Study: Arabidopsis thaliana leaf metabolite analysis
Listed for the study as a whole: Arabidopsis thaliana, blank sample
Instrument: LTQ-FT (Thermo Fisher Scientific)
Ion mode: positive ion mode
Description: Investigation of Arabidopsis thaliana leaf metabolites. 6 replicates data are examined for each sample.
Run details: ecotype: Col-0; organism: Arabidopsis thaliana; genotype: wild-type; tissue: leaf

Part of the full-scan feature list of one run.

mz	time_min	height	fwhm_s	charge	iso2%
829.471	49.55	1.9e5	13	1	11
857.466	49.58	5.1e5	12	1	12
873.440	49.58	8.4e4	10	1	-
852.510	49.58	8.3e4	5	1	-
235.181	49.69	2.0e5	13	1	-
235.181	49.72	2.3e5	4	1	-
309.998	49.72	1.5e5	37	-	-
376.039	49.85	7.2e4	3	-	-
309.998	49.99	1.6e5	16	-	-
843.486	50.02	4.7e4	17	-	-
609.281	50.08	5.3e5	89	-	-
235.181	50.08	2.1e5	26	1	-
378.035	50.08	1.2e5	63	-	-
810.916	50.08	8.4e4	77	-	-
1126.688	50.17	1.1e5	4	1	-
890.495	50.17	4.8e4	9	-	-
309.998	50.20	1.7e5	14	-	-
889.492	50.22	7.4e4	14	-	-
810.415	50.28	1.1e5	16	-	-
309.998	50.29	1.4e5	3	-	-
829.471	50.32	1.6e5	14	1	-
311.995	50.46	5.8e4	5	-	-
235.181	50.47	2.3e5	30	1	-
309.998	50.47	1.6e5	18	-	-
1253.531	50.47	7.3e4	16	-	-
1254.534	50.57	5.9e4	16	-	-
235.181	50.67	1.7e5	5	-	-
829.471	50.67	1.0e5	14	1	-
309.999	50.68	9.5e4	4	-	-
309.998	50.73	1.7e5	14	-	-
1123.624	50.73	1.1e5	5	-	-
1126.688	50.73	9.6e4	5	-	-
917.487	50.73	8.8e4	11	1	-
889.492	50.79	9.6e4	13	1	-
610.284	50.82	2.0e5	89	-	-
376.038	50.82	1.4e5	134	1	-
236.184	50.93	5.3e4	4	-	-
235.181	51.05	1.6e5	4	-	-
822.527	51.06	7.1e4	10	-	-
309.998	51.11	1.7e5	12	-	-
235.181	51.12	2.5e5	5	1	-
308.001	51.12	1.7e5	66	-	-
1101.696	51.12	1.2e5	89	-	-
1411.768	51.12	6.1e4	13	1	-
877.418	51.12	5.9e4	14	1	-
825.476	51.14	1.3e6	15	1	15
421.224	51.14	6.3e4	14	2	-
822.468	51.14	5.6e4	10	2	-
820.521	51.15	5.1e5	11	1	-
641.441	51.15	2.0e5	10	1	13
803.494	51.15	1.1e5	12	1	-
841.450	51.17	3.9e5	5	1	-
1102.700	51.20	7.4e4	72	-	-
235.181	51.21	2.0e5	8	-	-
235.181	51.30	1.6e5	4	-	-
810.916	51.32	6.7e4	39	-	-
235.181	51.33	2.1e5	7	-	-
1139.652	51.33	1.0e5	16	1	23
235.181	51.39	2.1e5	9	1	-
309.998	51.39	1.5e5	10	-	-
311.995	51.47	5.4e4	73	-	-
235.181	51.52	1.7e5	4	-	-
309.998	51.56	1.4e5	5	-	-
309.998	51.59	1.5e5	4	-	-
235.180	51.61	2.2e5	9	-	-
1140.656	51.74	5.1e4	9	1	-
235.181	51.76	2.6e5	15	-	-
873.477	51.82	7.6e4	11	1	-
309.998	51.86	1.4e5	14	1	-
857.502	51.91	4.2e5	14	1	16
852.547	51.91	7.9e4	5	1	-
1124.628	51.94	7.4e4	5	-	-
235.182	52.00	9.5e4	8	-	-
889.492	52.00	7.2e4	15	-	-
235.181	52.03	2.1e5	16	1	-
235.181	52.21	2.1e5	4	1	-
308.001	52.29	9.5e4	4	-	-
885.497	52.33	3.8e5	14	1	17
309.998	52.41	1.4e5	8	-	-
857.502	52.42	2.2e5	14	1	16
308.001	52.42	1.4e5	16	-	-
764.531	52.56	1.8e5	22	-	-
235.181	52.61	2.3e5	15	1	-
309.998	52.61	1.5e5	24	-	-
1355.778	52.62	7.0e4	37	1	-
765.534	52.65	9.0e4	21	-	-
786.463	52.65	5.3e4	26	-	-
1139.727	52.68	4.8e4	15	2	-
769.486	52.70	9.5e5	44	-	-
771.493	52.70	1.3e5	34	-	-
585.451	52.73	5.6e4	28	-	-
785.460	52.85	1.1e5	36	-	-
770.489	52.86	4.4e5	44	-	-
235.181	52.86	2.1e5	24	-	-
769.461	52.86	5.7e4	27	1	-
917.524	52.86	4.7e4	11	1	-
857.502	53.12	6.6e4	12	1	-
309.998	53.15	1.2e5	5	1	-
308.002	53.22	6.4e4	5	1	-
235.181	53.25	2.1e5	10	1	-
